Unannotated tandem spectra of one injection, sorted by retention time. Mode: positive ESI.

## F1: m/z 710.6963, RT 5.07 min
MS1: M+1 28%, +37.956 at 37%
122.0682[46] / 176.8787[258] / 178.8786[68] / 356.8643[46] / 370.7733[46] / 372.7758[68] / 414.7711[91] / 416.8890[114] / 452.7212[199] / 468.7356[68] / 470.7581[113] / 514.7435[68] / 526.7472[68] / 550.7014[217] / 568.7249[91] / 631.2559[68] / 649.2740[324] / 693.3050[1000]

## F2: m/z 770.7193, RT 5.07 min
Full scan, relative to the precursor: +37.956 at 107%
176.8787[457] / 178.8824[84] / 314.8020[84] / 370.7760[372] / 412.7815[293] / 414.7826[515] / 452.7212[498] / 468.7447[891] / 470.7428[397] / 510.7656[306] / 512.7590[582] / 514.7562[125] / 550.6948[939] / 552.6951[125] / 566.7325[1000] / 568.7216[583] / 610.7443[167] / 648.6797[237]

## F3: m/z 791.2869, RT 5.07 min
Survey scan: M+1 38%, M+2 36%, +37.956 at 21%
176.8806[110] / 178.8767[23] / 468.7386[23] / 496.7639[23] / 512.7526[23] / 552.6588[23] / 566.7291[23] / 568.7081[23] / 590.6331[23] / 605.7291[23] / 607.7680[23] / 615.2015[23] / 649.2669[45] / 657.2122[56] / 693.3050[562] / 701.2503[1000] / 713.2437[63] / 731.2554[82]

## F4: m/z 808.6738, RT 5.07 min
176.8806[623] / 178.8805[114] / 234.9202[76] / 452.7152[114] / 470.7428[151] / 512.7557[189] / 550.7014[1000] / 552.6985[114] / 566.7224[276] / 568.7115[312] / 591.6581[114] / 592.6362[151] / 606.6633[241] / 612.7325[114] / 648.6869[443] / 650.6750[114] / 693.3013[325] / 701.2466[549]

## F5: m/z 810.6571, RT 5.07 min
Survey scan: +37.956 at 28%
176.8862[392] / 178.8767[95] / 452.7122[95] / 454.7089[95] / 456.8210[95] / 472.7391[95] / 494.8018[95] / 508.6841[390] / 550.6882[360] / 552.6885[769] / 570.7242[238] / 590.6399[379] / 593.6390[143] / 606.6667[1000] / 608.6657[190] / 650.6750[556] / 688.6134[238] / 704.6634[238]

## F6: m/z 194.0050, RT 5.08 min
40.9613[1000] / 49.9498[333] / 58.9367[333] / 61.9499[286] / 68.0091[286] / 72.9195[286] / 76.9866[286] / 77.8981[286] / 84.0713[286] / 116.1361[333] / 128.9798[286] / 131.1499[286] / 133.0349[286] / 133.1483[286] / 134.8239[333] / 136.9454[286] / 169.0260[333] / 192.0850[333]

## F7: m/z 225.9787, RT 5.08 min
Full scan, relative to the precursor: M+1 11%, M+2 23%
47.0752[333] / 77.0409[667] / 79.0584[667] / 102.0106[333] / 102.9681[667] / 107.0551[1000] / 120.0626[667] / 134.9806[286] / 136.1571[286] / 138.1535[286] / 138.9525[286] / 141.8132[286] / 143.0846[286] / 143.8927[286] / 144.0765[286] / 154.0737[667] / 183.0776[333] / 221.9287[333]

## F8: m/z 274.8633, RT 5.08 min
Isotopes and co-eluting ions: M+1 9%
44.0187[18] / 57.9537[18] / 84.0417[18] / 94.9314[122] / 160.9147[18] / 176.8786[1000] / 177.9269[18] / 178.0638[15] / 178.9989[15] / 182.0730[18] / 186.8563[15] / 187.1830[15] / 188.1976[15] / 189.8342[15] / 189.9833[15] / 200.0644[18] / 227.1894[18] / 271.3381[18]

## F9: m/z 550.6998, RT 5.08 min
94.9356[33] / 135.9342[33] / 136.9421[100] / 138.9409[67] / 145.9024[33] / 176.8824[1000] / 178.8786[33] / 192.9000[33] / 229.7810[33] / 233.7369[33] / 234.9223[33] / 236.8995[67] / 310.3396[33] / 314.7970[67] / 354.7858[67] / 433.0163[67] / 452.7181[293] / 452.9334[67]

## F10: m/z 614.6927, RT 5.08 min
44.0383[83] / 48.9448[83] / 94.9301[83] / 111.0053[83] / 176.8786[1000] / 178.8786[250] / 248.0508[166] / 298.8320[166] / 314.8568[333] / 316.8024[166] / 358.8288[166] / 372.7595[166] / 374.7592[166] / 396.8065[166] / 418.8741[166] / 452.7151[414] / 454.7177[691] / 508.6999[333]

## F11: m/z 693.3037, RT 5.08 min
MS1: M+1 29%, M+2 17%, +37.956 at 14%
176.8842[28] / 178.8823[7] / 370.7597[7] / 372.7812[7] / 414.7796[7] / 525.8089[11] / 589.2402[7] / 619.2690[18] / 631.2592[42] / 649.2739[216] / 663.3005[7] / 675.2803[37] / 693.3049[1000]

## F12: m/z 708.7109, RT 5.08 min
138.9227[95] / 176.8786[449] / 178.8767[236] / 217.1892[47] / 226.1315[47] / 308.2683[47] / 314.8094[47] / 316.7899[47] / 370.7570[236] / 412.7928[189] / 414.7653[236] / 468.7446[681] / 510.7591[95] / 512.7270[189] / 631.2698[142] / 649.2739[344] / 675.3022[95] / 693.3123[1000]

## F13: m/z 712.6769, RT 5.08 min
176.8786[344] / 178.8861[112] / 314.8668[112] / 333.1266[112] / 372.7676[112] / 396.8065[112] / 412.8299[112] / 414.7939[112] / 418.8884[112] / 452.7181[406] / 454.7238[330] / 456.8330[112] / 472.7451[168] / 508.6808[1000] / 526.7600[168] / 550.6946[168] / 552.6917[439] / 606.6631[305]

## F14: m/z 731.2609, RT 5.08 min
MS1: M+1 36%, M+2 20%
118.1347[163] / 176.8805[515] / 178.8805[245] / 215.0323[82] / 370.7597[163] / 372.8436[163] / 412.7871[245] / 413.7785[163] / 414.7739[163] / 454.7297[163] / 468.7446[326] / 472.8062[163] / 510.7654[163] / 511.7601[163] / 566.7457[163] / 640.1993[163] / 657.2445[163] / 701.2538[1000]

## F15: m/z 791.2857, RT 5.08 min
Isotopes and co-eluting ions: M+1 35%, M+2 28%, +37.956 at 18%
155.1711[23] / 155.9740[46] / 176.8805[114] / 178.8823[68] / 188.7746[23] / 195.9570[23] / 279.7031[23] / 309.2808[23] / 383.4552[46] / 551.6581[46] / 552.6620[46] / 625.7840[46] / 649.2739[68] / 657.2373[91] / 693.3049[558] / 701.2501[1000] / 713.2435[91] / 731.2628[114]

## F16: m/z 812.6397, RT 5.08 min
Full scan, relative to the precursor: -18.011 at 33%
176.8824[293] / 454.7088[147] / 508.6840[147] / 510.6860[220] / 512.7938[147] / 550.7408[147] / 552.6984[220] / 554.6990[293] / 590.6329[1000] / 592.6395[293] / 608.6621[892] / 626.6351[220] / 646.5945[220] / 652.6588[220] / 688.6059[656] / 690.6135[220] / 693.3160[220] / 701.2687[220]

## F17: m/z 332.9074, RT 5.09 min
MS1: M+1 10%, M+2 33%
94.9314[18] / 133.0656[18] / 136.9437[1000] / 176.8824[74] / 178.8842[36] / 234.8728[18]

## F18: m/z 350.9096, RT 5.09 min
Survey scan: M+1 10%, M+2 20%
94.9328[87] / 136.9421[1000] / 176.8861[175] / 217.0090[87] / 232.9019[87] / 233.2344[87] / 235.1765[75] / 237.2804[75] / 238.1037[75] / 241.0490[75] / 241.8527[75] / 242.8262[75] / 245.0805[75] / 245.2676[75] / 252.9241[87] / 255.8448[87] / 270.9424[87] / 279.1933[87]

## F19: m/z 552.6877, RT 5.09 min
176.8768[1000] / 178.8729[240] / 274.1604[80] / 293.2463[80] / 298.8344[160] / 314.7970[160] / 316.7974[160] / 321.0515[80] / 354.7858[80] / 356.7952[80] / 392.8329[80] / 414.7625[80] / 434.7141[80] / 452.7121[710] / 454.7058[320] / 457.4399[80] / 526.1635[80] / 550.6485[80]

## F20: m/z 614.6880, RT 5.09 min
170.8746[84] / 176.8786[1000] / 178.8823[252] / 192.8883[84] / 241.7762[84] / 276.8781[84] / 283.1476[84] / 291.8473[84] / 314.8518[252] / 316.8024[84] / 356.8642[168] / 372.7649[168] / 374.7864[168] / 428.7949[168] / 452.7181[650] / 454.7148[420] / 456.8180[168] / 508.6808[336]

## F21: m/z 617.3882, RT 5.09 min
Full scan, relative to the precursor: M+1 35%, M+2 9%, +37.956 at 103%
176.8805[16] / 178.8729[8] / 253.1790[8] / 358.2141[8] / 382.2233[8] / 399.2571[12] / 454.7177[8] / 470.3251[12] / 481.2965[8] / 498.3092[16] / 555.3811[16] / 581.3590[8] / 587.3586[8] / 598.9995[8] / 599.3710[8] / 615.4838[8] / 617.3854[1000]

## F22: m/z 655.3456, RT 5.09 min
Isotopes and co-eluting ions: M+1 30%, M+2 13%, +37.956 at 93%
104.8548[5] / 108.9083[5] / 126.8926[5] / 176.8768[30] / 178.8748[11] / 192.1980[5] / 208.0542[5] / 209.1360[5] / 253.1790[11] / 437.2142[11] / 536.2824[16] / 573.3559[11] / 611.3104[42] / 617.3889[154] / 637.3400[16] / 638.3161[11] / 653.3232[11] / 655.3471[1000]

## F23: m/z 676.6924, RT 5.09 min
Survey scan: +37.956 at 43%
89.9953[37] / 176.8805[301] / 178.8823[148] / 202.9211[37] / 222.8257[74] / 270.9308[37] / 370.7570[74] / 372.7703[111] / 374.7728[74] / 416.7684[74] / 452.7151[358] / 454.7148[435] / 456.7128[74] / 470.7549[74] / 472.7359[148] / 508.6872[1000] / 510.6892[192] / 552.6984[217]

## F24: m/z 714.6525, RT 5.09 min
110.0420[114] / 170.1498[114] / 176.8786[707] / 178.8786[114] / 238.3011[114] / 260.8595[114] / 294.0772[114] / 396.8065[228] / 452.7121[342] / 454.7118[342] / 472.7329[228] / 508.7062[342] / 510.6956[641] / 528.6551[228] / 528.7779[228] / 554.6924[228] / 590.6329[1000] / 608.6586[228]

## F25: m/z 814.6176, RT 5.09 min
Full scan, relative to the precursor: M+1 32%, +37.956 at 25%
176.8842[289] / 178.8805[96] / 452.7570[193] / 454.7118[193] / 534.7214[193] / 550.7639[482] / 552.7446[193] / 584.6064[193] / 590.6364[482] / 592.6360[952] / 608.6725[193] / 610.6504[482] / 612.7637[193] / 632.6971[193] / 646.6160[1000] / 648.5973[626] / 690.6320[482] / 708.6270[193]

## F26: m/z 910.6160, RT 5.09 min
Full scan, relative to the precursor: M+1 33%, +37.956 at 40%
176.8842[284] / 178.8635[284] / 590.6295[426] / 608.6690[426] / 619.3459[284] / 646.5873[426] / 652.6768[284] / 662.6130[426] / 663.5720[284] / 688.6059[1000] / 690.6099[284] / 704.6558[284] / 706.6344[706] / 714.8095[284] / 744.5864[567] / 750.6693[284] / 752.7654[284] / 786.6142[953]

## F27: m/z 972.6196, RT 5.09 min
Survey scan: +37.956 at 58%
81.8797[246] / 176.8805[616] / 608.6690[246] / 646.5945[369] / 688.6317[246] / 690.6099[246] / 706.6718[369] / 708.6457[246] / 728.5594[369] / 744.5901[874] / 746.5895[493] / 750.6500[246] / 786.6063[616] / 788.5823[1000] / 790.5844[246] / 804.6587[369] / 806.6532[246] / 868.6303[246]

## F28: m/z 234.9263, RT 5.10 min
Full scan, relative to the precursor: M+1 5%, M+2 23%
60.0512[250] / 75.8895[250] / 86.0963[250] / 94.9343[250] / 100.9165[250] / 110.0835[250] / 136.9423[1000] / 147.9981[250] / 156.1217[214] / 156.8513[214] / 161.0219[250] / 161.9023[214] / 162.1044[214] / 164.9529[214] / 166.8990[250] / 176.8827[500] / 178.8826[750] / 179.8199[250]

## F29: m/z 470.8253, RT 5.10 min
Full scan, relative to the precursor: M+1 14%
46.0454[69] / 120.8742[69] / 168.0611[69] / 176.8827[1000] / 178.8770[206] / 183.1311[69] / 232.9194[69] / 242.2029[69] / 260.1544[69] / 282.7934[59] / 299.2383[59] / 301.0790[59] / 366.7150[69] / 386.1299[69] / 394.1661[69] / 407.1677[69] / 414.7431[69] / 414.9749[69]

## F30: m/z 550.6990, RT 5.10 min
46.0063[97] / 72.9653[97] / 136.9390[97] / 176.8789[1000] / 178.8789[97] / 180.0914[97] / 202.9575[97] / 213.0998[97] / 254.9244[97] / 264.1205[97] / 272.2073[97] / 282.8052[97] / 314.8174[193] / 354.7996[97] / 356.1748[97] / 370.7766[97] / 371.7568[97] / 452.7098[483]

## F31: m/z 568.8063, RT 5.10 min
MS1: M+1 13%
66.9426[177] / 91.0826[88] / 106.0413[88] / 176.8827[1000] / 178.8751[177] / 183.8221[88] / 237.9610[88] / 276.2264[88] / 284.0426[88] / 314.8000[177] / 316.7929[88] / 324.1416[88] / 370.7711[177] / 372.7628[265] / 384.3259[88] / 401.0626[88] / 408.9108[88] / 470.7282[177]

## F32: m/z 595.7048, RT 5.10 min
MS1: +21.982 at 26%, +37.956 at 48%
60.8916[333] / 72.0987[333] / 90.9164[333] / 176.8733[1000] / 178.8751[333] / 179.8821[333] / 197.7675[333] / 204.0641[333] / 208.8925[333] / 243.7385[333] / 261.2300[333] / 278.0161[333] / 316.7754[333] / 321.3039[333] / 375.8352[333] / 391.8397[333] / 425.9049[667] / 578.0203[667]

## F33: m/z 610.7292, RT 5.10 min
44.0440[54] / 66.9598[54] / 96.9275[54] / 120.9251[54] / 125.9826[54] / 130.8783[54] / 136.9489[54] / 176.8808[217] / 178.8845[54] / 221.0924[109] / 314.8000[272] / 316.7954[163] / 356.0793[109] / 370.7684[1000] / 412.7849[109] / 414.7717[217] / 468.7514[109] / 512.7437[109]

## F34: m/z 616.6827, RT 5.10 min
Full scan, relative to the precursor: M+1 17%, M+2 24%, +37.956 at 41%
45.9463[200] / 63.9447[200] / 87.9448[200] / 173.9956[200] / 176.8827[1000] / 178.8789[200] / 180.8919[400] / 225.1755[400] / 298.8227[400] / 360.8288[400] / 370.7576[400] / 372.7546[400] / 382.2184[400] / 396.8184[400] / 452.7098[400] / 454.7275[600] / 456.7136[400] / 510.6964[400]

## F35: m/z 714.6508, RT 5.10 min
94.9330[194] / 130.0131[97] / 131.9964[97] / 148.0511[97] / 156.8020[97] / 176.8883[292] / 178.8845[194] / 223.7816[97] / 452.7128[194] / 458.8304[194] / 510.6932[634] / 528.6430[194] / 528.7819[292] / 554.6801[194] / 567.8245[194] / 590.6475[1000] / 608.6353[194] / 617.3864[389]

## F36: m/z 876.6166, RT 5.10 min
65.0213[52] / 93.0161[52] / 176.8864[156] / 590.6339[156] / 592.6404[209] / 594.6470[104] / 611.5303[104] / 612.6743[104] / 646.6170[1000] / 648.6198[404] / 652.6778[104] / 660.5969[317] / 670.5967[104] / 690.6257[542] / 691.6085[156] / 692.6179[261] / 708.6094[104] / 710.6423[104]

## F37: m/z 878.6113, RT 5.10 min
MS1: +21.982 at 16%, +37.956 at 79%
176.8771[254] / 178.8864[85] / 186.9968[85] / 210.1680[85] / 298.8762[85] / 306.7803[85] / 319.8545[85] / 338.2692[85] / 441.4803[169] / 594.6333[254] / 646.5955[254] / 648.6055[1000] / 650.5970[339] / 661.5870[339] / 662.6068[169] / 670.5784[169] / 692.6030[423] / 694.6129[169]

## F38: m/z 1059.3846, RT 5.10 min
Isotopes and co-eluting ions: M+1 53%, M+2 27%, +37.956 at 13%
85.0951[25] / 122.0901[25] / 151.1088[25] / 176.8789[25] / 213.8164[25] / 240.7615[25] / 262.7746[25] / 265.0096[25] / 307.1521[25] / 307.2851[25] / 324.9695[25] / 349.8430[25] / 410.3187[25] / 429.2439[25] / 758.5383[49] / 780.5335[49] / 781.5115[74] / 1059.3911[1000]

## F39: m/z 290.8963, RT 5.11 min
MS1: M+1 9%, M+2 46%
94.9343[1000] / 96.9178[94] / 185.8340[80] / 192.1496[80] / 192.8203[80] / 193.8756[80] / 195.0240[80] / 197.0862[80] / 199.7865[80] / 200.1801[80] / 201.1237[80] / 205.8024[80] / 207.8640[80] / 209.9155[80] / 210.8491[80] / 222.0672[94] / 250.2852[94] / 277.3183[94]

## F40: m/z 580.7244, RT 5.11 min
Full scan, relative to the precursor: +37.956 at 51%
94.9316[333] / 110.0319[333] / 156.0199[333] / 158.0133[333] / 176.8864[667] / 178.8864[333] / 180.8749[333] / 206.2341[333] / 220.7978[333] / 249.0527[333] / 261.2755[333] / 291.9054[333] / 314.7900[333] / 322.7060[333] / 360.7461[333] / 374.8115[333] / 395.9426[333] / 456.7196[1000]

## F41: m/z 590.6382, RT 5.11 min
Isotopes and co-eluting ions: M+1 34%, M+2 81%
59.0199[144] / 74.9193[144] / 94.9289[289] / 97.8915[144] / 176.8808[832] / 178.8789[289] / 191.9471[144] / 224.7581[144] / 236.8869[144] / 283.3443[144] / 289.7317[144] / 292.8306[144] / 334.8788[577] / 393.7030[289] / 394.8751[289] / 432.8620[433] / 452.7158[1000] / 590.6407[289]

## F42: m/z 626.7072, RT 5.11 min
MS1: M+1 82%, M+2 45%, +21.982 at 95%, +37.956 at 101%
53.9657[161] / 114.9670[161] / 176.8789[1000] / 178.8770[323] / 190.7748[161] / 232.8443[161] / 257.9852[161] / 278.3443[161] / 305.2805[161] / 318.8951[161] / 324.8226[161] / 330.8251[161] / 332.8117[161] / 343.8207[161] / 378.7725[161] / 430.7768[323] / 440.7395[646] / 452.7038[323]

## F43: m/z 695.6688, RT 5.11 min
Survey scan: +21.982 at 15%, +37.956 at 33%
54.0463[250] / 76.0439[250] / 93.1056[250] / 122.9846[250] / 172.9220[250] / 176.8771[1000] / 221.2575[250] / 227.1897[250] / 239.7660[250] / 256.7857[250] / 271.9013[250] / 334.0537[250] / 335.3831[250] / 359.3620[250] / 368.8550[250] / 372.7628[250] / 387.3072[500] / 651.3034[500]

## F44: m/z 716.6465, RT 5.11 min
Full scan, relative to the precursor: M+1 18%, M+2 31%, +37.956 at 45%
48.0240[250] / 69.0505[250] / 78.0620[250] / 128.8667[250] / 134.9269[250] / 153.0151[250] / 176.8827[1000] / 178.8770[250] / 192.8555[250] / 205.0390[250] / 218.0105[250] / 224.9942[250] / 396.8100[500] / 452.7756[500] / 496.7740[500] / 512.6928[500] / 534.7320[500] / 592.6370[750]

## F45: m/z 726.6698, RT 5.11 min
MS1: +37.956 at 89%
43.9992[106] / 48.0601[106] / 94.9330[212] / 102.0874[106] / 154.1280[106] / 169.0099[106] / 172.9442[106] / 176.8808[1000] / 213.9952[106] / 241.0276[106] / 300.2943[106] / 372.8442[106] / 405.3322[106] / 420.6743[106] / 432.8561[317] / 470.8258[212] / 530.7681[212] / 550.6625[212]

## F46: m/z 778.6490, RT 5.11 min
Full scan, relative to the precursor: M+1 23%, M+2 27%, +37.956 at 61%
161.0433[116] / 176.8789[348] / 178.8657[116] / 202.9975[116] / 225.7875[116] / 248.3103[232] / 256.9388[116] / 291.0009[116] / 293.1120[116] / 294.6756[232] / 295.2235[116] / 311.8819[116] / 510.6837[232] / 512.6896[232] / 592.6234[1000] / 593.6501[232] / 594.6505[232] / 610.6653[464]

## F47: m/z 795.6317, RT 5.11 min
95.1124[500] / 101.0337[500] / 176.8752[1000] / 178.8808[1000] / 194.2201[500] / 220.0529[500] / 238.2928[500] / 264.9296[500] / 368.4529[500] / 405.3831[500] / 406.0540[500] / 488.5452[500] / 519.2081[500] / 531.4936[500] / 534.3746[500] / 591.6418[1000] / 592.6234[1000] / 618.6197[1000]

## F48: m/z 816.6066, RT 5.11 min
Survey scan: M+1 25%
76.9991[250] / 127.9605[250] / 144.1476[250] / 176.8827[750] / 178.8789[250] / 184.0566[250] / 215.1522[250] / 230.7475[250] / 431.4333[500] / 514.7888[500] / 534.7190[500] / 550.7516[500] / 581.8209[500] / 592.6336[750] / 594.6333[500] / 632.7053[750] / 648.6019[1000] / 692.6105[750]

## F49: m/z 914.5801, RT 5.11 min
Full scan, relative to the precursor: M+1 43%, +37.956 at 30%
176.8789[688] / 316.0005[172] / 361.7397[172] / 399.8870[172] / 437.8469[172] / 491.7748[172] / 563.4259[172] / 581.9836[172] / 589.5585[172] / 590.6919[344] / 606.5361[172] / 613.0256[172] / 648.6055[344] / 666.5522[344] / 728.5493[856] / 730.5383[517] / 746.5869[1000] / 790.6094[344]

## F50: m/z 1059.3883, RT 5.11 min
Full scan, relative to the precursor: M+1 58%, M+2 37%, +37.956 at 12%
85.9021[31] / 176.8733[31] / 181.1188[31] / 199.9296[31] / 233.0052[31] / 250.0029[31] / 271.7901[31] / 288.8090[31] / 304.7578[31] / 378.8846[31] / 399.7156[31] / 426.0383[31] / 451.7266[31] / 477.4326[31] / 780.5375[93] / 781.5350[62] / 795.7588[62] / 1059.3728[1000]

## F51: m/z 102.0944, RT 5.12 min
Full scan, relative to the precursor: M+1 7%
41.0415[49] / 42.0351[172] / 43.0231[114] / 43.9750[49] / 45.9977[49] / 46.9934[57] / 52.0615[49] / 54.0153[49] / 58.0662[1000] / 59.0772[229] / 61.0463[57] / 64.0077[49] / 65.9242[49] / 67.0599[57] / 68.0185[49] / 70.9020[49] / 71.0441[49] / 72.0355[57]

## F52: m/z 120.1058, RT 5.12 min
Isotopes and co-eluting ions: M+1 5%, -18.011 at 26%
43.0185[94] / 44.0514[39] / 45.0599[16] / 58.0672[796] / 59.0750[421] / 60.0817[69] / 61.0298[51] / 74.0981[48] / 102.0945[1000] / 120.1074[74]

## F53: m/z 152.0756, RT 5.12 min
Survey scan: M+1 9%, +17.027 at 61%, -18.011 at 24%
45.0523[200] / 46.0387[200] / 50.0453[200] / 54.0649[200] / 56.0482[600] / 58.0672[600] / 59.0772[400] / 61.0276[200] / 63.0098[400] / 64.9194[200] / 65.0349[200] / 66.0418[200] / 74.0279[200] / 76.9448[200] / 102.0917[800] / 106.0702[600] / 107.0800[400] / 134.0680[1000]

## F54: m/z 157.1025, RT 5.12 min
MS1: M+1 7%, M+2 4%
40.9533[28] / 42.0351[56] / 54.9864[84] / 57.0639[28] / 60.0174[28] / 68.0486[28] / 70.0667[1000] / 71.0678[28] / 71.9520[28] / 75.9715[28] / 82.0580[84] / 83.0604[84] / 84.0431[28] / 94.0327[28] / 98.9762[84] / 101.0012[28] / 111.0588[84] / 116.0803[28]

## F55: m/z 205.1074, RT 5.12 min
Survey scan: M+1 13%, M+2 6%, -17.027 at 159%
44.0477[34] / 45.0561[34] / 46.0654[34] / 57.0479[34] / 60.0828[565] / 61.0836[34] / 67.0415[102] / 71.0548[102] / 73.0133[34] / 74.0086[34] / 85.0303[349] / 86.0363[102] / 87.0508[34] / 88.9956[34] / 96.0880[34] / 100.0234[1000] / 144.0868[68] / 146.0282[102]

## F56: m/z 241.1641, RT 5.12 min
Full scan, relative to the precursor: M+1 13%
40.9596[72] / 48.9301[24] / 54.9854[72] / 58.0662[274] / 84.0817[147] / 85.0666[48] / 94.9371[48] / 96.9288[96] / 98.0987[48] / 98.9776[1000] / 100.0220[48] / 128.1131[48] / 144.1121[48] / 168.1067[72] / 178.8788[264] / 196.1108[72] / 223.9771[48] / 241.1628[689]

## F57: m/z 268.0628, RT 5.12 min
58.0704[200] / 59.0480[200] / 65.9916[200] / 94.9275[200] / 98.9762[800] / 125.0678[200] / 136.0671[1000] / 176.1078[171] / 176.8808[171] / 181.0564[171] / 183.0968[171] / 190.0475[171] / 192.8320[171] / 193.1366[171] / 223.9813[400] / 232.1114[200] / 241.1738[400] / 256.8284[200]

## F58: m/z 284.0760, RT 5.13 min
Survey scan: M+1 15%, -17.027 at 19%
94.9288[1000] / 123.0750[1000] / 152.0501[1000] / 187.2236[1000] / 187.9686[857] / 188.1671[857] / 189.9622[857] / 191.1612[857] / 194.0184[857] / 197.1967[857] / 198.9531[857] / 203.0575[857] / 204.8337[857] / 204.9383[857] / 209.1546[1000] / 263.1164[1000] / 268.1624[1000] / 269.2313[1000]

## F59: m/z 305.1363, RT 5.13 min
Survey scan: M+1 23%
83.0629[316] / 110.0731[1000] / 112.0935[474] / 124.0811[474] / 150.0620[474] / 156.0760[316] / 186.7778[316] / 199.0938[316] / 200.0885[316] / 203.1096[316] / 214.1062[316] / 226.1064[316] / 232.1093[316] / 242.1110[316] / 243.1311[951] / 244.1138[474] / 270.0991[790] / 305.1357[474]

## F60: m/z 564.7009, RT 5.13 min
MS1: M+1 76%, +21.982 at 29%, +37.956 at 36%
73.9650[333] / 112.0935[1000] / 149.0068[333] / 150.0620[333] / 158.8376[333] / 176.8864[333] / 178.8807[333] / 226.1064[333] / 255.9530[333] / 257.0492[333] / 301.7987[333] / 314.7924[667] / 320.8455[333] / 332.3887[333] / 402.6853[333] / 410.1564[333] / 419.6977[333] / 433.7190[333]

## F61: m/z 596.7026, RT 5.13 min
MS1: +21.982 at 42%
59.9140[333] / 91.0383[333] / 176.8864[1000] / 178.8845[667] / 197.9256[333] / 229.1427[333] / 287.0586[333] / 294.8710[667] / 298.8299[333] / 313.7535[333] / 332.2863[333] / 354.7810[333] / 374.8223[667] / 376.8084[667] / 392.8473[667] / 400.7783[667] / 436.7418[667] / 545.8187[667]

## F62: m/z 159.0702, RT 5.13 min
40.9695[428] / 41.9586[428] / 43.0028[428] / 44.0365[428] / 45.0665[428] / 48.0474[428] / 53.0406[428] / 54.9885[1000] / 57.0734[428] / 71.9305[500] / 72.0844[1000] / 87.0023[500] / 92.9944[500] / 95.1138[500] / 98.9776[500] / 115.0348[500] / 141.0212[500] / 152.1211[500]

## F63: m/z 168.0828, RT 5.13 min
41.0406[12] / 42.0351[26] / 56.0524[21] / 68.0510[178] / 80.0513[43] / 81.0465[17] / 82.0529[39] / 83.0629[55] / 95.0631[1000] / 97.0811[94] / 107.0625[153] / 109.0669[159] / 124.0890[60]

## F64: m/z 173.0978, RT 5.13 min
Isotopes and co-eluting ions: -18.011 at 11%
40.0384[57] / 40.9668[57] / 70.0655[1000] / 71.0465[67] / 79.0560[133] / 80.9832[67] / 83.0501[67] / 86.1028[133] / 94.0695[67] / 95.0644[67] / 96.0687[67] / 96.9634[67] / 101.0591[67] / 110.0702[67] / 115.0891[57] / 116.0727[67] / 120.9004[57] / 134.0631[133]

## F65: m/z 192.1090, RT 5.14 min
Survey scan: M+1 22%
45.0127[61] / 70.0632[61] / 72.0450[61] / 85.0808[61] / 88.8803[61] / 104.0922[61] / 131.0793[61] / 131.9706[53] / 132.0804[61] / 133.8646[53] / 134.1135[53] / 142.1550[53] / 142.8378[53] / 144.0851[53] / 146.0996[307] / 147.1087[984] / 177.0976[61] / 192.1067[1000]

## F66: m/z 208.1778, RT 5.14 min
50.0383[52] / 84.9979[105] / 113.0597[52] / 116.0636[52] / 123.0735[157] / 130.0948[52] / 143.0277[45] / 146.1132[52] / 149.1115[52] / 162.0936[52] / 164.8735[52] / 165.1226[52] / 176.1041[52] / 178.1259[52] / 182.8155[52] / 192.1457[209] / 193.1600[261] / 208.1761[1000]

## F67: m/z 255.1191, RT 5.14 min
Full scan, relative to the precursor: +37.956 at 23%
51.0595[92] / 59.0156[92] / 66.0418[185] / 67.0449[185] / 72.0987[92] / 78.0384[92] / 83.0629[92] / 89.0871[92] / 95.0631[92] / 98.9245[92] / 110.0746[1000] / 123.0594[277] / 128.8778[92] / 156.0778[369] / 181.1926[92] / 193.1209[92] / 194.0497[92] / 208.1741[185]

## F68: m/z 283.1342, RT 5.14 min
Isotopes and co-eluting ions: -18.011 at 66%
52.9915[333] / 60.0533[333] / 66.0041[333] / 81.0490[1000] / 105.0638[333] / 110.0687[333] / 117.0437[333] / 122.0746[1000] / 123.0828[667] / 136.0589[333] / 137.8186[333] / 139.0986[333] / 144.0514[667] / 156.0848[333] / 162.8137[333] / 167.0751[333] / 171.0605[333] / 219.1407[333]

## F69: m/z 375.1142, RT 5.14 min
63.0009[55] / 119.1130[55] / 130.0531[55] / 159.1956[55] / 176.8864[1000] / 178.8826[110] / 186.0735[55] / 212.8557[55] / 232.8464[55] / 239.8726[55] / 240.7549[55] / 250.8056[55] / 256.9703[110] / 265.0805[55] / 273.7886[55] / 276.8340[166] / 279.8915[55] / 285.1118[55]

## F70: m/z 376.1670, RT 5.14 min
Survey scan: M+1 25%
67.9374[67] / 76.8746[67] / 95.8884[67] / 97.8956[67] / 147.0609[133] / 150.0671[67] / 154.0791[67] / 159.8790[67] / 165.0666[67] / 176.8864[333] / 181.1093[133] / 226.1127[200] / 227.1156[200] / 239.1092[133] / 276.8340[133] / 319.9776[133] / 358.1694[133] / 376.1676[1000]

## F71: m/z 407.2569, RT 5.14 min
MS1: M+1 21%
57.9259[250] / 108.1428[250] / 110.0776[500] / 113.0747[250] / 120.0843[250] / 138.0728[500] / 170.0089[250] / 172.1172[250] / 178.0846[250] / 214.2276[250] / 218.1350[250] / 242.1460[250] / 249.1347[250] / 261.1754[500] / 264.2483[250] / 287.1562[750] / 320.1762[500] / 407.2612[1000]

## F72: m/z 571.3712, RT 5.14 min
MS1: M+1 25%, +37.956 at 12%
103.0895[71] / 145.0923[71] / 154.8826[71] / 156.8759[71] / 196.1147[71] / 196.8751[71] / 216.2316[71] / 228.2649[71] / 241.2262[71] / 250.1184[71] / 272.8639[71] / 283.9407[71] / 309.6645[71] / 327.9276[71] / 337.2128[71] / 355.3716[71] / 356.8620[71] / 571.3696[1000]

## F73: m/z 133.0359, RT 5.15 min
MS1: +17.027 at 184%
44.0421[200] / 44.9609[200] / 48.9173[200] / 49.0393[200] / 53.0396[200] / 55.0573[1000] / 56.0472[200] / 57.0586[400] / 58.0672[600] / 58.9962[200] / 61.0145[200] / 64.9239[200] / 71.0512[200] / 72.0844[800] / 74.9899[200] / 79.9596[200] / 85.0031[200] / 91.9390[200]

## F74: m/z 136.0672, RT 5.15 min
40.9614[24] / 42.0342[24] / 43.0176[28] / 44.0505[24] / 53.9967[28] / 65.0384[57] / 67.0323[28] / 76.9954[28] / 82.0427[28] / 91.0558[141] / 92.0239[113] / 94.0382[28] / 107.0480[28] / 107.9106[28] / 109.0127[113] / 112.8641[28] / 119.0379[1000] / 136.0639[182]

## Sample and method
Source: Homo sapiens
Acquired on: ABI Sciex 6600 TripleTOF
Preparation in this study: Cells extracted with acetonitrile:methanol:water 2:2:1 with labeled internal standards, homogenized, sonicated, dried, reconstituted in 50% acetonitrile; HILIC (BEH Amide) UPLC with TripleTOF 6600 IDA, positive mode.
Material: breast cancer cells
Genotype: YEATS9 knockdown
Strain: MCF-7
Sample: sample source: MCF-7 cell
Title: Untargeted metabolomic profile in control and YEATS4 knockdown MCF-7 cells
